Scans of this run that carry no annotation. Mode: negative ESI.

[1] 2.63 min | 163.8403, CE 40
72.0092 <8>, 78.9190 <3>, 147.0451 <20>, 163.8404 <100>

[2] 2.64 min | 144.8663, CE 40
66.0100 <14>, 71.0502 <6>, 100.9262 <10>, 117.0214 <6>, 118.0167 <5>, 118.0292 <5>
127.1634 <4>, 144.8663 <100>

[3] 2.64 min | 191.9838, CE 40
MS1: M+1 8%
59.0138 <100>, 61.9885 <12>, 109.0589 <4>, 119.1286 <4>, 132.9712 <13>, 145.8655 <16>
146.8638 <9>, 176.9591 <5>

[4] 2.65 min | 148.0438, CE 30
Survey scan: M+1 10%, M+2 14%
52.0588 <26>, 100.0405 <25>, 148.0446 <100>

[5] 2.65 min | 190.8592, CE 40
61.9885 <8>, 87.9830 <5>, 131.9732 <6>, 144.8665 <100>, 190.8598 <7>

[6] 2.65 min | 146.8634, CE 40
61.9884 <100>, 66.0098 <6>, 92.0129 <4>, 119.0241 <5>, 146.8636 <9>

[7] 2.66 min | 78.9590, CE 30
59.6883 <37>, 70.1121 <28>, 78.9593 <100>

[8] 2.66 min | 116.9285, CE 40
63.0346 <8>, 66.0098 <24>, 74.0251 <8>, 90.0098 <78>, 100.9260 <100>

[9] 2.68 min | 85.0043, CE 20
52.0579 <97>, 55.7841 <93>, 78.7939 <100>

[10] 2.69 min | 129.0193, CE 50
53.7986 <97>, 58.7993 <99>, 85.3950 <100>

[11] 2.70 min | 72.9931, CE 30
50.4677 <33>, 56.6602 <32>, 72.9932 <100>

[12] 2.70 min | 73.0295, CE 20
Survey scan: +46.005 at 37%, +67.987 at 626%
65.2617 <100>

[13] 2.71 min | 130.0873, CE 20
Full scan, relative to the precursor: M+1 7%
130.0542 <1>, 130.0618 <1>, 130.0874 <100>, 130.1128 <1>, 130.1274 <1>

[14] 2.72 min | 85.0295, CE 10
57.9934 <36>, 85.0297 <100>

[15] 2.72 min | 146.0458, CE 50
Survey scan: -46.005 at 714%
61.9885 <46>, 63.9276 <6>, 66.0099 <100>, 92.0131 <13>, 118.0166 <25>, 119.0241 <20>
146.0487 <10>

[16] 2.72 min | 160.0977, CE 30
66.0098 <5>, 100.9260 <5>, 115.9491 <19>, 116.9285 <100>, 117.9286 <43>, 133.0268 <30>
141.9289 <19>, 142.9254 <4>

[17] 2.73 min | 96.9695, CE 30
78.9592 <100>, 88.9807 <22>, 96.9699 <55>

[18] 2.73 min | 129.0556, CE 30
114.8442 <18>, 129.0554 <100>

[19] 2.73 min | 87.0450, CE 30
51.7329 <42>, 59.6174 <44>, 87.0454 <100>

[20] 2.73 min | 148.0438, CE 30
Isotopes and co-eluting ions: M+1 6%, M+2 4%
66.7383 <1>, 100.0403 <30>, 121.5914 <1>, 125.9531 <2>, 128.6835 <2>, 148.0437 <100>

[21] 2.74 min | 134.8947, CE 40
66.0098 <3>, 93.0206 <2>, 99.9258 <4>, 108.0317 <2>, 134.8947 <100>

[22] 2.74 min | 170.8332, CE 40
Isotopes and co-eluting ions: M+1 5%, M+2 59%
64.0263 <1>, 66.0097 <2>, 96.9604 <2>, 145.0271 <2>, 170.8333 <100>

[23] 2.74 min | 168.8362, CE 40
57.7129 <2>, 90.8280 <2>, 91.6116 <2>, 99.8727 <2>, 168.8364 <100>

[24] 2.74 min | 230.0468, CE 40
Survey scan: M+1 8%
59.0138 <4>, 100.0404 <5>, 148.0439 <100>, 201.0718 <27>, 202.0788 <83>, 203.0870 <88>

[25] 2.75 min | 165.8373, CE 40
54.9933 <2>, 150.1306 <2>, 165.8374 <100>

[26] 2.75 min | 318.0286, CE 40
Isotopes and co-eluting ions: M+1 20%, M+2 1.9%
59.0138 <7>, 99.9260 <6>, 100.9337 <21>, 116.9287 <100>, 125.9655 <4>, 126.9494 <5>
201.0722 <13>, 202.0788 <36>, 203.0867 <35>, 208.0071 <6>, 236.0013 <6>, 238.0186 <11>
251.9966 <15>, 282.0077 <9>, 318.0288 <62>

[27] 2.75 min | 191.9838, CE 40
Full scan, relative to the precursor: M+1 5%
59.0139 <100>, 132.9711 <15>, 145.9429 <4>, 147.9958 <5>, 176.9609 <14>

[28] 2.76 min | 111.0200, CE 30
110.9763 <14>, 111.0203 <100>, 111.0314 <26>

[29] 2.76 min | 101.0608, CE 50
99.9261 <19>, 100.9257 <16>, 100.9339 <100>, 100.9460 <30>, 101.0608 <70>

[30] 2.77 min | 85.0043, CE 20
60.3865 <100>

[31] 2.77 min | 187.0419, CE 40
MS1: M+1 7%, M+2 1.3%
71.0139 <4>, 115.0208 <84>, 187.0420 <100>

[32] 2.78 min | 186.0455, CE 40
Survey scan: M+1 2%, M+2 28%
71.0139 <4>, 114.0245 <82>, 186.0457 <100>

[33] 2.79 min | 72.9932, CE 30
55.8327 <28>, 72.9932 <100>

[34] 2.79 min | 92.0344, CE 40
65.0145 <3>, 66.0100 <3>, 74.0239 <1>, 90.0187 <1>, 92.0345 <100>

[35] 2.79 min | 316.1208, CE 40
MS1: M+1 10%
89.0244 <49>, 114.9347 <8>, 116.9286 <4>, 172.0794 <7>, 201.0718 <17>, 202.0788 <59>
203.0869 <58>, 226.0611 <4>, 226.0893 <100>, 316.1204 <8>

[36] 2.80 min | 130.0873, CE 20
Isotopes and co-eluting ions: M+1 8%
88.0405 <24>, 130.0874 <100>

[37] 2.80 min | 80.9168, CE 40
80.9168 <100>

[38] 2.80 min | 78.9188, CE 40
78.9189 <100>, 78.9591 <1>, 79.0176 <4>

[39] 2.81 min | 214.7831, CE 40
61.9884 <9>, 78.9189 <100>, 80.9169 <74>, 126.9301 <57>, 142.9255 <11>, 201.0716 <24>
202.0788 <65>, 203.0869 <62>, 214.7833 <88>

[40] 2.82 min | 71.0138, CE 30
54.4694 <4>, 71.0139 <100>

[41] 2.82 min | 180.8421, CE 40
62.0278 <1>, 80.9168 <5>, 99.9258 <28>, 101.9240 <2>, 120.8998 <18>, 180.8422 <100>

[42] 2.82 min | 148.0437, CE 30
67.8119 <29>, 68.8001 <29>, 70.9921 <26>, 148.0445 <100>

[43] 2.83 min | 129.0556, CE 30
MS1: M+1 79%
88.0407 <89>, 129.0559 <100>

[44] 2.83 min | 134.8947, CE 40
66.0098 <4>, 93.0207 <2>, 99.9259 <4>, 108.0316 <3>, 115.0207 <1>, 134.8947 <100>

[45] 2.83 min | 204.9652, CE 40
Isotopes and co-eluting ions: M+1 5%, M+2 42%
59.0141 <5>, 74.9389 <7>, 100.9544 <100>, 104.9491 <16>, 116.9498 <8>, 144.9440 <14>
201.0717 <22>, 202.0788 <65>, 203.0870 <66>, 204.9657 <6>

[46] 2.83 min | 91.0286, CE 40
71.0136 <2>, 75.0992 <3>, 91.0286 <100>

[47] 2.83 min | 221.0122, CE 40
59.0140 <6>, 80.9168 <16>, 130.9810 <11>, 148.9912 <70>, 201.0710 <33>, 202.0788 <100>
203.0867 <85>, 221.0126 <76>

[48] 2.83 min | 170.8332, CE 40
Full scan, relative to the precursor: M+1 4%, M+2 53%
89.0244 <87>, 129.0045 <8>, 170.8334 <100>

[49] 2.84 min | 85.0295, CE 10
57.9934 <37>, 85.0296 <100>

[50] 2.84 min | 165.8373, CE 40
61.9883 <3>, 63.6400 <2>, 80.9168 <4>, 82.1818 <3>, 88.7986 <2>, 165.8374 <100>

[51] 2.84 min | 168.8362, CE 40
167.6348 <3>, 168.8364 <100>, 168.9894 <16>

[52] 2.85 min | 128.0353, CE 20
83.9311 <4>, 128.0355 <100>

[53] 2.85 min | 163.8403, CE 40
72.0090 <9>, 78.9187 <2>, 147.0454 <18>, 152.8653 <3>, 163.8402 <100>

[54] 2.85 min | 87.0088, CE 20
81.7197 <5>, 87.0088 <100>

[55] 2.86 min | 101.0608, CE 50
83.9311 <15>, 101.0607 <100>

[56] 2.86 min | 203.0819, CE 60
59.0138 <81>, 201.0713 <100>

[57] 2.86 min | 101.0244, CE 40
99.9258 <8>, 100.9260 <22>, 100.9339 <100>, 100.9459 <30>, 101.0609 <71>

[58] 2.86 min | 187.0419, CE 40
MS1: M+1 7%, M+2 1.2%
71.0139 <5>, 115.0208 <80>, 187.0419 <100>

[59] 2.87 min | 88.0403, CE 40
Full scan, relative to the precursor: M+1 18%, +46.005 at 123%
54.7048 <8>, 61.6614 <7>, 62.8305 <9>, 71.0139 <10>, 83.3990 <9>, 88.0405 <100>

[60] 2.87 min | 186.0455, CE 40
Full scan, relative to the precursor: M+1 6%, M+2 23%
71.0139 <5>, 114.0245 <82>, 115.0208 <4>, 186.0456 <100>

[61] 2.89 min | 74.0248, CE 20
74.0248 <100>, 74.0329 <17>

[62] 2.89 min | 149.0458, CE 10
56.0672 <14>, 89.0247 <63>, 149.0473 <100>

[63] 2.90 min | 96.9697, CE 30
78.9591 <100>, 96.9698 <50>

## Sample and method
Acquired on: Thermo Orbitrap Exploris 120
Run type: pooled QC
This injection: chromatography: HILIC; Atlantis Premier BEH Z-HILIC Column (2.1 × 100 mm, 1.7 μm); material: Colon
Data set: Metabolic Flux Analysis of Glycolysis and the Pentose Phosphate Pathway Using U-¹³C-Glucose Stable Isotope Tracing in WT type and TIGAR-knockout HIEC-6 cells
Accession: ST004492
